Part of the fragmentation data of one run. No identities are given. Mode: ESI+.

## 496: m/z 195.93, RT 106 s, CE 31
strong (>30%): 178.06 163.92 149.07
medium (5-30%): 154.16 179.14 133.16 89.06 177.21 150.15
weak (<5%): 151.10 70.12 138.30 137.22 167.09

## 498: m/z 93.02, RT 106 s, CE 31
strong (>30%): 75.07
medium (5-30%): 57.17

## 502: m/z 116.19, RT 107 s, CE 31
strong (>30%): 70.09
medium (5-30%): 97.05
weak (<5%): 84.09 98.16 83.04

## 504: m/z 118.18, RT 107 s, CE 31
strong (>30%): 72.14

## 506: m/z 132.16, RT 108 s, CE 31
strong (>30%): 86.16

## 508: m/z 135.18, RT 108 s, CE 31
strong (>30%): 89.10
medium (5-30%): 107.07
weak (<5%): 117.16

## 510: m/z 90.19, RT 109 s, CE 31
strong (>30%): 72.13 62.19
medium (5-30%): 61.43
weak (<5%): 73.14 59.55 90.21 58.05

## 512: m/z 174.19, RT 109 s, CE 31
strong (>30%): 128.19
medium (5-30%): 127.19
weak (<5%): 157.20

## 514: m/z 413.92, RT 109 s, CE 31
strong (>30%): 277.88 260.05
medium (5-30%): 242.05 224.04 137.09 200.06
weak (<5%): 218.13 130.18

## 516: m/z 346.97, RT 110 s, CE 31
strong (>30%): 174.11
weak (<5%): 128.19

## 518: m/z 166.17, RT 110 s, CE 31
strong (>30%): 120.09
weak (<5%): 121.19 149.04

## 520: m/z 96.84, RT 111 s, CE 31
strong (>30%): 79.22 69.14

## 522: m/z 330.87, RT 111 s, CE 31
strong (>30%): 166.07
medium (5-30%): 120.13

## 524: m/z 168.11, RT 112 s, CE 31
strong (>30%): 121.10
medium (5-30%): 120.14 150.05 122.15

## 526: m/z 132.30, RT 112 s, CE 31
strong (>30%): 104.13 86.21
medium (5-30%): 103.19 114.03 89.06
weak (<5%): 105.14 102.05

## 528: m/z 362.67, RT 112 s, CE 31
strong (>30%): 344.12 345.15
medium (5-30%): 194.19 166.06 197.05 316.96 287.12 200.18 319.05 316.04 329.98 288.14 355.77 353.34
weak (<5%): 198.29 317.99 199.30 195.20 213.19 196.18 302.89 286.26 352.68 248.01 334.06 280.95 304.05 248.66

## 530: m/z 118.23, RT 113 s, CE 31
strong (>30%): 72.11

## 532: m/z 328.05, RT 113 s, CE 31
strong (>30%): 310.18

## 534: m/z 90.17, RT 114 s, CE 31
strong (>30%): 72.13 62.15
medium (5-30%): 61.37 60.51
weak (<5%): 59.35

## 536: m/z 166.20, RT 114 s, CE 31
strong (>30%): 120.18
weak (<5%): 149.10

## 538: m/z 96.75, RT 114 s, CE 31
strong (>30%): 79.09 69.16 55.21
medium (5-30%): 68.31 67.11
weak (<5%): 97.02

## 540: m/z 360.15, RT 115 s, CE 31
strong (>30%): 198.07
weak (<5%): 180.17 124.07

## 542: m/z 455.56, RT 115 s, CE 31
strong (>30%): 185.07 442.21 157.18 373.90 265.27
medium (5-30%): 445.75 293.08 437.46 271.10 156.13 436.52 409.52 364.14 186.10 338.43 280.28 319.13 337.58 446.54 374.84 420.63 223.16 251.03 271.78 407.56 382.37 152.17 275.15

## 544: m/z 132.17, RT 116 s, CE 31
strong (>30%): 86.12

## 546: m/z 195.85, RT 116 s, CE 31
strong (>30%): 121.06 163.93 168.09
medium (5-30%): 133.17 89.15 177.05 181.04 178.03 70.18
weak (<5%): 151.12 150.15 167.24 140.22 107.16 196.18

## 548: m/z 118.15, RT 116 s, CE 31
strong (>30%): 72.14

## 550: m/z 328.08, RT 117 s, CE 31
strong (>30%): 310.12

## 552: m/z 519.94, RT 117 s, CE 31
strong (>30%): 196.12
medium (5-30%): 357.97
weak (<5%): 154.18

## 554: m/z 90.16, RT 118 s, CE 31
strong (>30%): 72.06 62.04
medium (5-30%): 61.07
weak (<5%): 59.98 73.16

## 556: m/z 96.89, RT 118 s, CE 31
strong (>30%): 69.09 79.15 55.12
medium (5-30%): 97.19 67.15
weak (<5%): 82.15 65.10

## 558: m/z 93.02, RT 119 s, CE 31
strong (>30%): 75.08
medium (5-30%): 57.06
weak (<5%): 62.03 77.17 93.10

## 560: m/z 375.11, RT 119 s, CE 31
strong (>30%): 358.04 340.13
medium (5-30%): 357.23

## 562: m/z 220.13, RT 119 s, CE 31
strong (>30%): 202.09 90.10
medium (5-30%): 184.17
weak (<5%): 174.10 116.06 72.07

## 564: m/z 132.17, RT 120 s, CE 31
strong (>30%): 86.25

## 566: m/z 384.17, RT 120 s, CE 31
strong (>30%): 252.15
weak (<5%): 253.18

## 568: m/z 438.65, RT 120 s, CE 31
strong (>30%): 223.22 421.06 420.25 276.11 430.03 196.04
medium (5-30%): 379.12 152.08 428.73 406.50 422.26 380.27 410.08 378.35 154.09 308.31 401.31 419.21 302.03 365.26 337.23 352.49 319.18 224.20 409.17 354.24 277.10 137.18

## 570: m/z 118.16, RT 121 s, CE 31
strong (>30%): 72.14

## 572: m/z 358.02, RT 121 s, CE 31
strong (>30%): 196.09
medium (5-30%): 340.06
weak (<5%): 137.14 154.17

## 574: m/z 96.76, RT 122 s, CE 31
strong (>30%): 79.16 69.08 55.15
weak (<5%): 67.05

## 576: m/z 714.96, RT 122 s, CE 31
strong (>30%): 358.11
medium (5-30%): 357.14 693.45 552.26 695.80 667.98 631.43 603.35 699.90 696.46 660.23 702.13 697.28 654.79 612.06
weak (<5%): 553.40 704.81 690.66 706.41 450.97 236.77 535.30 683.52 461.17 543.01 521.50 688.63 602.63

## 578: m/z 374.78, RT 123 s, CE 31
strong (>30%): 358.04 340.12 357.25
medium (5-30%): 356.23 366.31 329.02 185.23 157.15 207.27 352.70 338.60 316.04
weak (<5%): 344.47 354.03 331.71 314.90 343.32 335.08 223.26 311.84 257.28 363.82 221.19 336.22 341.86 299.21 229.18 155.98

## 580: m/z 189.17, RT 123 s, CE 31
strong (>30%): 143.10 171.04
medium (5-30%): 132.14

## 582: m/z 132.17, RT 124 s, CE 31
strong (>30%): 86.22

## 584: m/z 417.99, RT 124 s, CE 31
strong (>30%): 400.09
weak (<5%): 384.24 406.89 401.06

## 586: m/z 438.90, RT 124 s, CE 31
strong (>30%): 223.11 152.20
medium (5-30%): 224.11
weak (<5%): 135.11 355.89 153.14 194.16 419.50 176.15 360.74 421.14

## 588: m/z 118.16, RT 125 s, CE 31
strong (>30%): 72.16

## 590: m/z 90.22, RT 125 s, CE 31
strong (>30%): 72.04 62.03
medium (5-30%): 61.22 60.11
weak (<5%): 58.48

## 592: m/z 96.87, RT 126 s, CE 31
strong (>30%): 69.06 79.17 55.13
medium (5-30%): 67.22 81.13 97.10

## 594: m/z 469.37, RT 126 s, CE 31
strong (>30%): 185.10 157.09
medium (5-30%): 451.65 256.25 454.01 447.97 419.03 158.20 450.21 391.15
weak (<5%): 186.12 442.81 337.74 211.36 455.02 271.30 293.37 280.27 423.11 405.40 430.32 434.01

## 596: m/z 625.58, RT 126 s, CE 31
strong (>30%): 564.18 503.45 563.57 607.54
medium (5-30%): 572.07 540.25 419.13 256.12 579.53 504.35 391.19 613.54 532.13 608.31 275.20 185.14 602.34 604.62 573.06 486.12 558.01
weak (<5%): 420.16 610.13 559.16 580.21 392.25 533.28 565.79

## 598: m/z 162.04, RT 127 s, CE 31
strong (>30%): 162.06 117.07 145.14 144.14 143.12 129.99 129.03 116.11
medium (5-30%): 132.06 119.14 133.15 134.15 118.05 105.09 115.12 101.11 87.14 102.22 131.33 125.13 121.29 106.20 104.47 97.02
weak (<5%): 74.19 100.05 135.08 127.15

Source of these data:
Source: Rattus norvegicus
Acquired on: Thermo Q Exactive Orbitrap
Sample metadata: method: positive mode, reversed phase C18-PFP; material: brain tissue; chromatography: Reversed phase; ACE Excel 2 C18-PFP (100 x 2.1mm, 2um)
Title: Cocaine administration and withdrawal
